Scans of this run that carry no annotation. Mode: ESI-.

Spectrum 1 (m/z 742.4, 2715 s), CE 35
strong (>30%): 611.3 682.2
medium (5-30%): 612.4 683.4 696.2
weak (<5%): 433.3 581.1 694.7 697.4 722.2

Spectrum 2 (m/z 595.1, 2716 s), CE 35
strong (>30%): 323.0
medium (5-30%): 221.1 271.0 324.1 501.0
weak (<5%): 272.0 449.1

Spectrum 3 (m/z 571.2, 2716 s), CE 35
strong (>30%): 527.1
medium (5-30%): 347.9 528.2
weak (<5%): 207.0 348.8

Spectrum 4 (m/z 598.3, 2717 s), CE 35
strong (>30%): 271.0 306.0 323.0 324.0
medium (5-30%): 221.0 254.0 272.0 325.0 502.1 503.1
weak (<5%): 179.1 450.0 462.8 580.2

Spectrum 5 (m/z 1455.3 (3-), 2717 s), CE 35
strong (>30%): 1413.2 1416.1 1417.0 1418.9 1421.0 1422.4 1423.3 1425.8 1426.8 1427.8 1428.8 1432.4 1433.4 1434.3

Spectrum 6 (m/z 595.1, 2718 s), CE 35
strong (>30%): 323.0
medium (5-30%): 271.0 324.1 501.1
weak (<5%): 221.0 272.1 449.2 549.0

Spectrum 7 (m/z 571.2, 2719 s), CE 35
strong (>30%): 527.2
medium (5-30%): 347.9 528.2
weak (<5%): 207.0 304.1 348.9

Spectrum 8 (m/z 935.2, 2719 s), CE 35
strong (>30%): 500.9 662.9
medium (5-30%): 271.1 433.0 501.9 543.0 585.2 645.2 726.0 727.0 728.8 888.4 889.1 891.2

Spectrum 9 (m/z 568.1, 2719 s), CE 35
strong (>30%): 347.8
medium (5-30%): 206.9 304.1 500.6 520.9 522.0 523.0 525.0 544.5
weak (<5%): 465.0 486.1 498.9 506.2 508.7

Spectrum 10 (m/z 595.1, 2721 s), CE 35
strong (>30%): 271.1 323.1
medium (5-30%): 221.1 324.1 449.0 501.0 549.0
weak (<5%): 272.1 450.2

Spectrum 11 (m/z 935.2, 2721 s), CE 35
strong (>30%): 271.0 501.0 662.9
medium (5-30%): 433.1 543.1 585.0 626.9 644.9 663.9 726.2 727.1 888.1 889.1 891.1

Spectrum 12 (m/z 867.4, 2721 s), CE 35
strong (>30%): 661.2
medium (5-30%): 619.3 668.2 669.2 710.0 821.0 822.9
weak (<5%): 506.9 524.8 662.2 711.0 822.0

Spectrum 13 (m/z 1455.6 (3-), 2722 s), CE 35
strong (>30%): 1416.6 1422.1 1423.0 1426.7 1427.4 1428.0 1428.9 1431.8 1433.2 1434.2 1435.3
medium (5-30%): 1417.5 1418.4 1419.3

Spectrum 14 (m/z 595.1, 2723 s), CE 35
strong (>30%): 271.0 323.0 449.1
medium (5-30%): 221.0 272.1 324.1 450.2 501.0 549.1
weak (<5%): 433.1 475.0 502.0 524.8

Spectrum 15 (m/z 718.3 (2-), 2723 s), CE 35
strong (>30%): 695.3
medium (5-30%): 672.2 672.9 1345.4 1346.5

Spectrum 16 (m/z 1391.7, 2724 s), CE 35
strong (>30%): 1084.0 1114.6 1227.4 1228.3 1268.5 1277.0 1285.1 1301.2 1343.9 1345.3 1360.6 1369.4 1370.6 1371.7

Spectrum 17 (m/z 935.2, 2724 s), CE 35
strong (>30%): 501.0 662.9
medium (5-30%): 271.0 433.1 543.1 585.1 627.0 645.0 726.0 726.9 729.0 887.5 889.1 890.3

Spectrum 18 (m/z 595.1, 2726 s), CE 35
strong (>30%): 271.0 323.0 449.0
medium (5-30%): 324.1 450.1 501.1
weak (<5%): 221.0 272.1 475.2 524.9

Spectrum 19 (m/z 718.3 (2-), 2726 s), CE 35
strong (>30%): 695.3
medium (5-30%): 672.2 672.9 1345.3 1346.4
weak (<5%): 675.0

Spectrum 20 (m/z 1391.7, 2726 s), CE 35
strong (>30%): 957.7 1226.5 1257.3 1269.5 1312.4 1328.7 1345.1 1345.7 1346.7 1352.0 1358.8 1369.4 1370.6 1371.3

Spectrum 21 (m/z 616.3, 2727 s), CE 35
strong (>30%): 306.0
medium (5-30%): 253.9 272.1 288.0 307.1 323.0 571.1

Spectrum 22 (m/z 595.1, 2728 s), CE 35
strong (>30%): 322.9 449.0
medium (5-30%): 271.0 324.1 450.1 501.1
weak (<5%): 221.0 272.1 475.0

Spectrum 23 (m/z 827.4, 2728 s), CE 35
strong (>30%): 781.0
medium (5-30%): 766.3 779.5 781.9 783.1
weak (<5%): 341.0 665.4 690.2 765.3 767.4 806.3

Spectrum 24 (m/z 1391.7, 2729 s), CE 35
strong (>30%): 1039.7 1088.3 1116.5 1226.3 1300.3 1326.4 1344.2 1345.6 1353.2 1369.2 1370.3 1371.4
medium (5-30%): 1255.1 1346.4

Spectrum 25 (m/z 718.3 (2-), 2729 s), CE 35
strong (>30%): 672.4 695.3
medium (5-30%): 658.4 673.2 674.3 1345.4 1346.4
weak (<5%): 636.2 649.3 659.3 670.9 675.2 696.1

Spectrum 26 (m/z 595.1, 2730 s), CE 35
strong (>30%): 323.1 449.1
medium (5-30%): 271.0 324.1 450.1
weak (<5%): 221.1 272.0 475.1 501.1

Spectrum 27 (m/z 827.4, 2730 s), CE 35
strong (>30%): 781.0
medium (5-30%): 765.5 766.6 767.7 779.7 783.2
weak (<5%): 340.7 744.9 749.5 778.6 805.1 807.3

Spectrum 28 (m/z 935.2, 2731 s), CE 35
strong (>30%): 501.0 663.0
medium (5-30%): 271.0 433.1 475.1 502.0 543.1 585.1 626.9 644.9 664.0 725.9 771.2 888.9

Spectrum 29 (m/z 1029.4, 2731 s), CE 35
strong (>30%): 985.1
medium (5-30%): 619.3 780.9 966.8 983.2
weak (<5%): 601.3 661.4 762.9 822.9 865.2 982.3

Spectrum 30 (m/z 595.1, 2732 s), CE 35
strong (>30%): 323.0 449.0
medium (5-30%): 271.0 324.0 450.0
weak (<5%): 272.1 475.0 501.0

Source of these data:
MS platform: Thermo Scientific LTQ FT
